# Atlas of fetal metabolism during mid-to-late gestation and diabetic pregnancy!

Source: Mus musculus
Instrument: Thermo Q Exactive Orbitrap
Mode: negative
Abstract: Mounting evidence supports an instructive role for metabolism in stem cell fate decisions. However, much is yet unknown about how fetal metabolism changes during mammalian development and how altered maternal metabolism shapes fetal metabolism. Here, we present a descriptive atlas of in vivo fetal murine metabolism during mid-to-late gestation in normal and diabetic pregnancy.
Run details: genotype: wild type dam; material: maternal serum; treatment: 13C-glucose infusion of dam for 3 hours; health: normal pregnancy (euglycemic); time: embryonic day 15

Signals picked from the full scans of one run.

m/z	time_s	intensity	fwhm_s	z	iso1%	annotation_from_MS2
210.9303	400	7.8e5	15	-	-
149.0439	400	7.2e5	30	-	-
280.1027	403	4.7e6	15	1	26
217.0468	403	4.0e6	18	1	13
236.9617	403	2.9e6	15	1	5
245.0422	403	9.5e5	15	1	22
166.9958	403	9.0e5	30	-	-
223.0671	403	5.8e5	18	-	-
283.1127	403	5.5e5	15	1	25
167.0272	403	5.4e5	18	-	-
110.9741	403	5.2e5	21	-	-
157.0352	406	4.1e7	15	1	4
96.9682	406	2.8e7	24	1	1
193.0120	406	9.5e6	15	1	4
80.9153	406	2.9e6	24	-	-
78.9173	406	2.8e6	27	-	-
308.0975	406	2.5e6	12	1	16
246.0561	406	1.2e6	27	1	9
114.0293	406	1.2e6	15	-	-
286.1229	406	1.1e6	15	-	-
167.0445	406	6.8e5	12	-	-
92.9264	406	6.0e5	30	-	-
250.0921	406	6.0e5	15	-	-
275.0529	406	5.9e5	21	1	21
166.9979	406	5.6e5	18	-	-
118.0494	409	1.9e7	18	1	4
214.9987	409	5.7e5	12	-	-
203.0660	409	5.2e5	18	-	-
258.9812	412	5.3e6	27	1	21
265.0014	412	1.3e6	27	-	-
266.9994	412	1.3e6	27	-	-
262.9857	412	6.3e5	30	-	-
195.0496	414	6.0e7	24	1	22
198.0597	414	6.9e6	24	-	-
201.0698	414	2.9e6	24	-	-
199.0631	414	1.9e6	24	-	-
363.0780	414	1.2e6	15	1	28
200.0665	414	9.7e5	24	-	-
381.0706	418	7.0e5	18	1	12
375.1129	418	6.6e5	21	1	41
399.0929	418	5.3e5	16	1	42
154.0607	421	1.6e7	21	1	6
165.0389	421	4.6e6	24	1	7
383.0983	421	2.4e6	49	-	-
384.1014	421	1.1e6	49	-	-
385.1043	421	7.7e5	30	-	-
389.1185	421	7.5e5	46	1	25
382.1023	421	6.8e5	46	-	-
386.1081	421	6.2e5	24	-	-
215.1164	421	5.6e5	36	-	-
215.1140	424	6.9e5	33	-	-
214.9494	424	6.2e5	34	1	21
215.0315	427	8.8e7	42	1	21
221.0516	427	2.1e7	40	-	-
218.0414	427	7.5e6	42	-	-
88.0388	427	7.1e6	9	1	10
223.0486	427	6.8e6	40	-	-
219.0353	427	3.3e6	42	-	-
220.0386	427	2.5e6	42	-	-
220.0480	427	2.2e6	42	-	-
130.0494	427	1.6e6	21	1	7
292.0346	427	5.8e5	28	-	-
181.9644	427	5.7e5	31	-	-
367.1033	430	2.6e6	37	1	40
373.1236	430	1.2e6	37	1	21
91.0489	430	1.2e6	24	-	-
282.0503	430	8.6e5	24	-	-
222.0453	430	7.7e5	42	-	-
214.9456	430	5.2e5	18	1	25
130.0605	433	5.3e6	24	1	4
310.1242	433	1.2e6	21	1	29
124.0200	433	8.2e5	18	1	13
366.1072	433	6.8e5	37	-	-
370.1133	433	6.2e5	37	-	-
124.0057	436	8.7e7	27	1	2
89.0228	436	6.0e6	43	1	11
179.0546	436	5.6e6	34	1	20
113.0228	436	3.1e6	30	-	-
119.0334	436	1.9e6	37	-	-
71.0123	436	1.6e6	30	-	-
161.0439	436	1.3e6	51	-	-
143.0333	436	9.6e5	33	1	19
214.9962	436	8.1e5	37	1	18
118.0395	436	7.1e5	37	-	-
114.0261	436	6.7e5	30	-	-
145.0127	436	5.9e5	54	1	18
125.0051	436	5.9e5	27	-	-
249.0209	439	4.9e6	25	1	3
304.0695	439	4.2e6	27	1	22
101.0228	439	2.6e6	37	-	-
92.0329	439	1.5e6	43	-	-
185.0747	439	1.4e6	30	-	-
310.0896	439	1.0e6	27	-	-
359.1180	439	7.4e5	25	-	-
131.0333	439	6.4e5	30	-	-
123.9682	439	5.7e5	18	-	-
182.0646	439	5.2e5	30	-	-
79.9554	439	5.2e5	27	-	-
145.0602	442	4.2e7	22	-	-
148.0703	442	3.2e6	22	-	-
202.0707	442	1.1e6	24	1	11
124.0213	442	8.8e5	22	1	12
146.0636	445	1.1e7	22	-	-
147.0670	445	9.2e6	22	-	-
325.1238	445	4.0e6	18	-	-
326.1272	445	1.8e6	18	-	-
327.1305	445	1.5e6	18	-	-
271.0029	445	1.2e6	30	-	-
328.1339	445	1.0e6	18	-	-
127.0496	445	9.7e5	24	-	-
331.1439	445	9.6e5	22	1	31
123.9696	445	8.6e5	12	-	-
123.9916	445	7.5e5	15	-	-
149.0736	445	6.9e5	22	-	-
175.0232	445	6.9e5	18	-	-
124.0433	445	6.8e5	24	-	-
128.0337	445	6.3e5	30	-	-
131.0446	448	4.7e6	18	1	4
165.0177	448	8.4e5	33	-	-
193.0339	448	6.7e5	24	1	12
311.1083	448	5.9e5	15	1	25
188.1025	448	5.8e5	18	-	-
286.0592	454	7.9e6	18	1	22
188.0550	454	5.7e6	18	-	-
215.0659	454	3.5e6	15	1	7
132.0286	454	2.9e6	15	1	4
190.0617	454	2.2e6	18	-	-
247.0924	454	2.0e6	15	1	9
245.0114	454	1.8e6	21	1	9
275.0222	454	1.5e6	18	1	11
263.0082	454	1.1e6	15	-	-
191.0651	454	8.2e5	18	-	-
305.0978	454	6.6e5	12	-	-
189.0583	457	1.7e6	18	-	-
289.0691	457	6.9e5	18	1	29
509.0912	460	4.2e6	15	1	34
475.0973	460	2.5e6	15	1	30
454.0431	460	1.5e6	18	1	13
515.1113	460	9.5e5	18	-	-
329.1910	463	1.0e6	21	1	18
989.1019	463	8.5e5	15	1	39
659.5670	463	6.2e5	15	-	-
329.0291	466	2.4e8	24	1	10
164.0099	466	1.5e8	21	2	11
659.0650	466	9.2e6	18	1	23
721.0656	466	8.1e6	18	1	22
333.0217	466	4.8e6	24	1	11
166.0064	466	3.1e6	21	1	2
494.0469	466	3.0e6	15	2	43
104.0337	466	1.6e6	24	-	-
291.2147	466	1.4e6	28	1	10
434.0710	466	1.1e6	15	1	21
290.9468	466	9.6e5	30	1	13
164.5087	466	8.9e5	24	-	-
291.0652	466	8.8e5	36	-	-
165.0080	466	8.6e5	21	2	25
621.1182	466	8.1e5	21	1	28
82.2574	466	5.7e5	21	-	-
291.0823	469	1.7e8	33	1	11
486.0582	469	3.0e6	15	2	48
705.0882	469	1.5e6	22	1	37
145.0365	469	1.4e6	28	-	-
329.0995	469	1.3e6	12	1	10
651.0764	469	1.3e6	15	2	61
328.8721	469	1.2e6	21	1	9
163.9550	469	1.2e6	24	2	12
164.0342	469	1.2e6	21	-	-
329.0454	469	1.1e6	28	-	-
973.1248	469	1.1e6	15	1	55
164.0172	469	9.2e5	24	-	-
313.1170	469	7.9e5	12	-	-
164.0641	469	6.6e5	30	2	24
351.0106	469	5.5e5	30	-	-
156.0212	472	7.0e7	25	2	18
643.0877	472	1.3e7	18	1	38
157.0200	472	9.3e6	21	2	9
478.0694	472	1.5e6	15	2	61
313.1987	472	9.0e5	31	1	23
313.0665	472	8.7e5	24	-	-
643.5890	472	8.5e5	15	1	28
71.4553	472	6.2e5	18	-	-
957.1474	472	6.2e5	19	1	66
312.9008	472	6.2e5	28	1	35
605.1409	472	5.3e5	25	1	35
313.0517	475	1.6e8	27	1	21	C8H13N2O11-
627.1102	475	6.2e6	19	1	47
155.9692	475	5.2e5	22	-	-
174.0869	481	3.2e6	22	-	-
174.0393	481	1.7e6	22	1	9
131.0810	481	1.0e6	28	1	13
175.0902	481	8.0e5	22	-	-
312.9868	481	6.3e5	19	-	-
291.0240	481	5.9e5	28	-	-
156.0432	481	5.9e5	24	-	-
343.9933	485	2.4e6	28	1	12
159.0283	488	1.2e6	25	1	8
129.0177	488	1.2e6	12	-	-
315.0402	491	4.7e6	47	1	11
352.9954	491	2.1e6	22	1	19
351.9958	491	9.9e5	25	-	-
